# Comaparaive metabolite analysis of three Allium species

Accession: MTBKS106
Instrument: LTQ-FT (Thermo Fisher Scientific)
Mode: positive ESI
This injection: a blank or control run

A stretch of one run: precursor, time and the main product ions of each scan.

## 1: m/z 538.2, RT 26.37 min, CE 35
major (> 50 %): 520.1 | moderate (10–50 %): 521.9	446.0	519.4	490.8	505.0 | minor (≤ 10 %): 502.3	507.0	520.7	491.9	504.0	283.1	522.9	456.6	469.5	464.3	371.9	509.9

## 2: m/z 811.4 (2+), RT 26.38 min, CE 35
major (> 50 %): 736.6	680.1 | moderate (10–50 %): 737.5	788.1	1164.6	722.6	1165.6 | minor (≤ 10 %): 666.0	681.0	793.2	1221.6	1065.5	801.7	1222.6	727.8	994.4	1066.5	723.5

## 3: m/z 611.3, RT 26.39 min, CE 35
major (> 50 %): 449.3	398.2 | moderate (10–50 %): 397.3	448.3	578.2	450.2	399.2	195.1	437.2	366.3	369.3 | minor (≤ 10 %): 436.2	365.3	196.2	579.3	593.3	368.1	236.2

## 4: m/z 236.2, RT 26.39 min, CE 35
major (> 50 %): 166.1	86.1 | moderate (10–50 %): 87.1 | minor (≤ 10 %): 151.1	221.2

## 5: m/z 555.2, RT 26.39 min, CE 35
major (> 50 %): 372.1	371.0	537.1 | moderate (10–50 %): 542.9	538.2	458.0	536.2	508.8	499.1	523.2	452.5	482.7	519.9	548.9	525.9	531.5	540.0	356.2

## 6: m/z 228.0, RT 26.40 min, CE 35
major (> 50 %): 187.0 | moderate (10–50 %): 212.1	210.1	211.1 | minor (≤ 10 %): 209.2	204.9	207.1	102.1	191.2	88.1	130.2	121.1	165.1	183.2	184.1	155.0	172.1	166.2

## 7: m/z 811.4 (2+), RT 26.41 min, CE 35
major (> 50 %): 736.6 | moderate (10–50 %): 680.1	737.5	788.1	722.6	1164.5	1165.5 | minor (≤ 10 %): 681.0	801.7	665.8	1065.5	666.6	1221.5	793.2	1222.6	994.4	728.0	793.9

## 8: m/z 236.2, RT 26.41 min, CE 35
major (> 50 %): 166.2	86.1 | moderate (10–50 %): 87.2 | minor (≤ 10 %): 151.1	221.1

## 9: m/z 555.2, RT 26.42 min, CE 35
major (> 50 %): 372.0	536.8 | moderate (10–50 %): 537.5	370.8	356.1	539.9	499.2	509.2	535.7	532.1	534.7	519.0	514.0	538.5	548.4	427.7	491.1	440.3

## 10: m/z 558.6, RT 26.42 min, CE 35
major (> 50 %): 471.7	462.4 | moderate (10–50 %): 547.0	503.2	465.8 | minor (≤ 10 %): 456.5	509.3	543.8	497.9	546.2	504.0	497.0	537.9	528.7	537.1	514.2	515.5	540.7

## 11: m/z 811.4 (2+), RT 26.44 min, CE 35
major (> 50 %): 736.6	680.1 | moderate (10–50 %): 788.1	737.5	1164.5	722.6	1165.5 | minor (≤ 10 %): 681.0	801.8	666.6	665.9	793.1	1065.4	1221.6	1222.6	727.7	789.1	794.0

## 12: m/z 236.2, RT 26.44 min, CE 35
major (> 50 %): 166.1	86.1 | moderate (10–50 %): 87.1 | minor (≤ 10 %): 151.1	221.1

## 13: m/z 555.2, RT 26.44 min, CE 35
major (> 50 %): 371.9	371.0	536.6	537.5 | moderate (10–50 %): 508.7	538.5	499.1	356.1	467.3	539.7	542.7	548.5	531.5	519.1	329.0	503.3	534.2	482.5

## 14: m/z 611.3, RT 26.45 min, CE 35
major (> 50 %): 449.2	398.2 | moderate (10–50 %): 448.2	397.2	578.3	450.2	437.2	399.3	195.1	579.3	366.2 | minor (≤ 10 %): 369.3	368.2	436.3	196.2	236.2	365.3	593.3

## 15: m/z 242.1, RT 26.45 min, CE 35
major (> 50 %): 234.1	201.1	224.3	214.1	223.1 | moderate (10–50 %): 200.2	205.9	205.2	170.1	225.2	242.3	209.5	158.1	197.1	140.3	198.0	196.3	210.3

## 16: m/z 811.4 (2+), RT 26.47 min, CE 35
major (> 50 %): 736.6 | moderate (10–50 %): 680.0	737.5	788.1	1164.5	666.2	680.9	1165.5 | minor (≤ 10 %): 722.6	1221.5	1065.5	801.8	727.7	793.2	789.1	1222.5	1166.5	1066.5

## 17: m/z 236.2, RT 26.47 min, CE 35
major (> 50 %): 166.1 | moderate (10–50 %): 86.1	87.1 | minor (≤ 10 %): 151.2	221.0

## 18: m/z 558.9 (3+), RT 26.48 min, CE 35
major (> 50 %): 471.7 | moderate (10–50 %): 462.2	462.8	503.5	546.5	456.5	547.2	465.9 | minor (≤ 10 %): 509.4	707.1	543.9	497.9	583.3	537.5	541.4	698.7	510.1	692.9

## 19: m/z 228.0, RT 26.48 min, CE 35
major (> 50 %): 187.0 | moderate (10–50 %): 212.1	210.0	211.1	209.1 | minor (≤ 10 %): 199.9	165.3	172.1	214.0	88.1	193.2	166.2	218.3	116.0	130.1	191.3	192.5	185.2

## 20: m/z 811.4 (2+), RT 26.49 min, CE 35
major (> 50 %): 736.6 | moderate (10–50 %): 680.1	737.4	1164.5	788.1	681.0	1165.6 | minor (≤ 10 %): 722.4	665.8	723.1	1065.5	793.2	801.9	1221.6	666.5	1222.6	727.9	794.0

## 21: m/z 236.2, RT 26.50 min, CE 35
major (> 50 %): 166.1	86.1 | moderate (10–50 %): 87.1 | minor (≤ 10 %): 151.1	221.1

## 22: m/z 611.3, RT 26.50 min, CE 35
major (> 50 %): 449.3	398.2 | moderate (10–50 %): 397.3	448.2	578.2	450.3	399.3	366.2	437.2	195.1 | minor (≤ 10 %): 579.3	369.2	436.3	367.2	236.1	196.1	365.2	368.2

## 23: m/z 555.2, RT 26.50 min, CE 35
major (> 50 %): 372.0	371.1	536.4	549.0 | moderate (10–50 %): 534.6	542.9	537.3	482.9	538.4	509.0	469.1	454.7	356.2	522.9	498.9	521.1	519.7	533.3

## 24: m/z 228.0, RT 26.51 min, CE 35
major (> 50 %): 186.9 | moderate (10–50 %): 212.1	210.2	211.1 | minor (≤ 10 %): 209.1	207.1	165.1	193.2	218.7	102.2	130.3	200.1	116.3	109.0	182.1	166.0	175.3	183.2

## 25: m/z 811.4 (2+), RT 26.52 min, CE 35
major (> 50 %): 736.6 | moderate (10–50 %): 680.1	788.1	737.6	1164.5	722.7	666.1	1165.5 | minor (≤ 10 %): 681.0	801.7	793.6	1065.4	727.8	1221.6	1222.6	788.9	1066.5	994.5

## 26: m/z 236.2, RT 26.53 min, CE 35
major (> 50 %): 166.1	86.1 | moderate (10–50 %): 87.1 | minor (≤ 10 %): 151.1	221.1

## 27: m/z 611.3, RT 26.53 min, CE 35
major (> 50 %): 449.2	398.2 | moderate (10–50 %): 397.2	448.2	578.3	450.3	399.3	437.2	366.2	195.2	579.3 | minor (≤ 10 %): 369.2	436.3	593.2	368.3	236.2	196.2	365.3

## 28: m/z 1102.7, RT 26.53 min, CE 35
major (> 50 %): 666.3	665.2 | moderate (10–50 %): 648.3	1044.6	1084.7	486.2	647.3	485.3	1084.1 | minor (≤ 10 %): 607.2	892.5	893.5	339.2	608.2	989.2	1074.7	746.6	971.0

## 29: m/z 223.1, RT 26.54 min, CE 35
major (> 50 %): 207.1 | minor (≤ 10 %): 209.0

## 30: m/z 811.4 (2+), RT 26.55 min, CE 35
major (> 50 %): 736.5 | moderate (10–50 %): 680.1	737.5	788.1	1164.6	722.7 | minor (≤ 10 %): 681.0	1165.6	666.5	793.2	1065.5	665.9	1221.6	794.1	1222.5	727.8	802.0	994.5

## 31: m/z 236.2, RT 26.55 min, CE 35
major (> 50 %): 166.1 | moderate (10–50 %): 86.1	87.1 | minor (≤ 10 %): 151.1	221.3

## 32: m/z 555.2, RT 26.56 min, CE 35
major (> 50 %): 372.1	519.7	371.2 | moderate (10–50 %): 542.8	540.0	536.4	534.4	513.8	537.2	356.0	538.2	407.5	539.0	406.5	427.6	525.0	482.9	506.1

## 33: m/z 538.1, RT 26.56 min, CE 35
major (> 50 %): 519.9 | moderate (10–50 %): 522.0	507.0	505.0	490.7 | minor (≤ 10 %): 470.0	445.9	520.8	426.0	372.3	462.4	491.8	444.9	523.0	496.9	281.0	476.0	407.1

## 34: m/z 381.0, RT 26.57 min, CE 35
major (> 50 %): 312.9 | moderate (10–50 %): 311.9 | minor (≤ 10 %): 340.1

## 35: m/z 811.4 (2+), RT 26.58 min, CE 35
major (> 50 %): 737.1	736.3	680.1 | moderate (10–50 %): 1164.6	788.1	666.1	722.6	681.0	1165.5	801.7	1065.4 | minor (≤ 10 %): 1221.5	793.4	1066.5	1166.6	1222.7	727.7	794.1

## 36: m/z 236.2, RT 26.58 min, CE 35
major (> 50 %): 166.2	86.1 | moderate (10–50 %): 87.2 | minor (≤ 10 %): 151.1	221.1

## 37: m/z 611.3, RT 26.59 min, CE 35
major (> 50 %): 449.2	398.3 | moderate (10–50 %): 397.2	448.2	578.2	450.3	399.2	437.2	195.1	369.2	366.3 | minor (≤ 10 %): 436.3	579.3	236.2	365.2	196.2	368.2	237.2

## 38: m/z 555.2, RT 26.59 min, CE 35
major (> 50 %): 371.9	371.0 | moderate (10–50 %): 536.5	523.1	543.0	538.3	548.6	519.9	546.6	513.6	537.2	467.6	535.2	512.4	356.1	490.7	539.4	510.6

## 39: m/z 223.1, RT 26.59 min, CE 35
major (> 50 %): 207.0 | minor (≤ 10 %): 208.9

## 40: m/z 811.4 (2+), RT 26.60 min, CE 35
major (> 50 %): 736.6 | moderate (10–50 %): 680.5	679.8	788.1	1164.5	737.5	722.6 | minor (≤ 10 %): 666.1	1165.5	793.6	1065.6	1221.6	792.9	801.7	789.1	994.5	1066.6	1222.6

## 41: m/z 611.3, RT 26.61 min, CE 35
major (> 50 %): 449.3	398.3 | moderate (10–50 %): 397.3	448.2	450.3	578.3	399.4	195.2	366.4	369.3	437.1 | minor (≤ 10 %): 579.2	436.2	236.2	367.3	365.2	196.2	593.3

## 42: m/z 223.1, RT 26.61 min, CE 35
major (> 50 %): 207.1 | minor (≤ 10 %): 209.0

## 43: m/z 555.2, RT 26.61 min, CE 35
major (> 50 %): 372.0	370.9	536.9 | moderate (10–50 %): 519.5	542.7	356.1	548.5	508.9	538.3	513.6	535.4	549.2	540.3	539.5	457.8	355.0	531.2	458.8

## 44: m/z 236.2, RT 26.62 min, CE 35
major (> 50 %): 166.1	86.1 | moderate (10–50 %): 87.2 | minor (≤ 10 %): 151.1	221.1

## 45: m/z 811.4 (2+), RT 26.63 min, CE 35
major (> 50 %): 736.6 | moderate (10–50 %): 680.0	1164.6	737.6	666.1	722.7	787.9	681.1 | minor (≤ 10 %): 1165.5	788.6	1065.5	801.7	1221.5	794.0	994.5	1066.5	793.4	1222.6

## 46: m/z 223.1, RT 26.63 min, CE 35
major (> 50 %): 207.0 | minor (≤ 10 %): 209.0

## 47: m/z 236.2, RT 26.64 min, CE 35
major (> 50 %): 166.1	86.1 | moderate (10–50 %): 87.1 | minor (≤ 10 %): 151.2	221.2

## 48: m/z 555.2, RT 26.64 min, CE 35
major (> 50 %): 372.1	371.1	548.4	543.1	537.2 | moderate (10–50 %): 519.9	457.8	508.8	538.2	536.3	462.0	495.0	534.7	528.8	499.1	355.2	467.8	356.0

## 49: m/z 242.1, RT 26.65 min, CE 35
major (> 50 %): 224.1	201.0	221.5 | moderate (10–50 %): 203.9	223.2	207.3	206.2	198.2	218.7	227.0	214.0	222.6	241.9	226.3	173.1	196.2	215.7	149.3

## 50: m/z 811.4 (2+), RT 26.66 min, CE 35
major (> 50 %): 736.6 | moderate (10–50 %): 680.1	788.1	737.5	722.6	1164.5	681.0	1165.6 | minor (≤ 10 %): 793.2	1065.4	665.9	666.5	801.8	1221.6	789.0	727.8	1222.6	793.8

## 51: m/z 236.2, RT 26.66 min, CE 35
major (> 50 %): 166.1 | moderate (10–50 %): 86.1	87.2 | minor (≤ 10 %): 151.1	221.2

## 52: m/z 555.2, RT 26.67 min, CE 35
major (> 50 %): 371.9	537.4 | moderate (10–50 %): 536.3	538.5	548.2	371.1	519.3	526.2	461.4	542.9	509.0	467.4	481.3	520.0	355.1	539.3	472.7	455.0

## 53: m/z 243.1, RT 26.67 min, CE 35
major (> 50 %): 225.2 | moderate (10–50 %): 235.1	233.7	228.4	224.3	179.0	202.0	169.3 | minor (≤ 10 %): 201.1	116.4	74.0	214.0	213.1	197.2	171.6	222.7	163.2	193.1

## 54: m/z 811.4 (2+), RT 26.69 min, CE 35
major (> 50 %): 737.0	736.3	680.6 | moderate (10–50 %): 679.8	788.1	1164.5	722.6	666.1	1165.5	1065.5	801.8	1221.6	793.7 | minor (≤ 10 %): 994.5	1066.6	1222.6	788.9	727.7

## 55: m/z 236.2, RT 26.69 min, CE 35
major (> 50 %): 166.1	86.1 | moderate (10–50 %): 87.2 | minor (≤ 10 %): 151.2	221.1

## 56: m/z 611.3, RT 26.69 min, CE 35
major (> 50 %): 449.2	398.3	397.4 | moderate (10–50 %): 448.2	578.3	450.2	399.2	437.1	195.1	369.2 | minor (≤ 10 %): 366.3	579.3	196.1	436.2	368.2	365.4	592.4	236.2

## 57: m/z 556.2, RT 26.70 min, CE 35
major (> 50 %): 373.0	538.2	539.1 | moderate (10–50 %): 541.9	510.0	542.9	496.0	372.0	533.1	513.4	548.9	371.0	541.1	407.6	520.8	434.8	537.0	523.5

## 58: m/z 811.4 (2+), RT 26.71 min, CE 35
major (> 50 %): 736.6 | moderate (10–50 %): 680.0	737.5	1164.5	722.7	1165.6	787.9 | minor (≤ 10 %): 681.1	666.5	788.5	793.1	665.8	1065.4	1221.5	727.9	1222.6	793.9	994.5

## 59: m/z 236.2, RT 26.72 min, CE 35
major (> 50 %): 166.1 | moderate (10–50 %): 86.1	87.2 | minor (≤ 10 %): 151.1	221.2

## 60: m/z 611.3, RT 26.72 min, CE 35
major (> 50 %): 449.2	398.3 | moderate (10–50 %): 397.2	448.2	578.2	450.2	399.3	195.1	437.2	366.2	369.2 | minor (≤ 10 %): 436.2	579.3	368.2	236.2	365.2	593.2	196.2

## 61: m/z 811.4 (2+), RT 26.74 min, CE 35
major (> 50 %): 736.6 | moderate (10–50 %): 680.1	737.5	1164.6	788.5	1165.6 | minor (≤ 10 %): 723.1	1065.5	665.8	793.3	680.9	787.8	666.5	722.4	1221.6	801.7	1222.6	1066.6

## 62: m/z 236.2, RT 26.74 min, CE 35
major (> 50 %): 166.1	86.1 | moderate (10–50 %): 87.1 | minor (≤ 10 %): 151.1	221.1

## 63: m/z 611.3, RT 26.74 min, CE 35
major (> 50 %): 449.3	398.3 | moderate (10–50 %): 397.2	448.2	578.2	450.3	399.3	195.1	437.2	369.2 | minor (≤ 10 %): 366.2	436.3	579.3	236.2	368.2	365.2	196.1	367.3

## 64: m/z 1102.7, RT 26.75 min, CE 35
major (> 50 %): 666.3	665.3	1084.5 | moderate (10–50 %): 1044.3	648.4	647.3	486.3	485.3 | minor (≤ 10 %): 892.4	608.3	607.3	339.1	893.2	746.1	504.3	487.3	971.6	633.3

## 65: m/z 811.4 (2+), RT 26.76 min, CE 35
major (> 50 %): 736.6 | moderate (10–50 %): 680.1	737.5	1164.6	666.1	788.7 | minor (≤ 10 %): 787.8	681.0	1165.5	722.5	1065.5	723.2	794.0	801.8	1221.7	727.8	1066.4	1222.6

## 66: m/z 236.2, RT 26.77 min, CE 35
major (> 50 %): 166.1	86.1 | moderate (10–50 %): 87.1 | minor (≤ 10 %): 151.0	221.2

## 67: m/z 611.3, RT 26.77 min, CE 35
major (> 50 %): 449.2	398.3 | moderate (10–50 %): 448.2	397.3	578.2	450.3	399.3	437.2	366.3	195.1	579.3 | minor (≤ 10 %): 436.3	369.3	365.2	236.2	196.2	593.3	237.2

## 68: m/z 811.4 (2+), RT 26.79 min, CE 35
major (> 50 %): 736.6 | moderate (10–50 %): 680.1	737.5	788.1	1164.5	722.6 | minor (≤ 10 %): 665.8	1165.6	1065.5	681.0	801.7	1221.5	793.7	666.5	1222.6	1066.5	994.5	1166.7

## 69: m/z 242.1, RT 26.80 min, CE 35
major (> 50 %): 200.9	224.0 | moderate (10–50 %): 220.5	204.1	232.8	206.2	226.2	198.4	199.3	185.4	234.7	214.0	225.2	196.1	218.9	229.0	183.0	205.2

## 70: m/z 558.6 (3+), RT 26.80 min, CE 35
major (> 50 %): 471.7	462.4 | moderate (10–50 %): 546.7	503.4	465.7	456.4 | minor (≤ 10 %): 509.3	547.4	707.0	543.9	498.0	583.3	698.1	497.0	537.4	680.2	763.9	433.9

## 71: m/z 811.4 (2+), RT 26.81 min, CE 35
major (> 50 %): 736.6	680.1 | moderate (10–50 %): 737.5	1164.5	666.1	722.6	788.6	787.9	1165.5 | minor (≤ 10 %): 1065.4	1221.6	793.2	681.0	794.1	727.8	801.5	1066.5	1222.6

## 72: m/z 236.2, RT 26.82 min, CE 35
major (> 50 %): 166.1 | moderate (10–50 %): 86.1	87.1 | minor (≤ 10 %): 151.2	221.0

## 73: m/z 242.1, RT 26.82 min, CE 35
major (> 50 %): 224.1	214.2 | moderate (10–50 %): 157.1	200.8	185.1	186.2	206.0	225.0	143.0	220.9	88.1	138.2	233.1	196.3	177.9	198.0	183.3	226.0

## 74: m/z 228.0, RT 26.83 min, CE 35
major (> 50 %): 211.1 | moderate (10–50 %): 209.2	187.0	165.1	191.2	210.1	195.2	212.0 | minor (≤ 10 %): 218.6	213.1	207.1	182.4	185.2	171.1	116.2	102.1	199.4	184.1
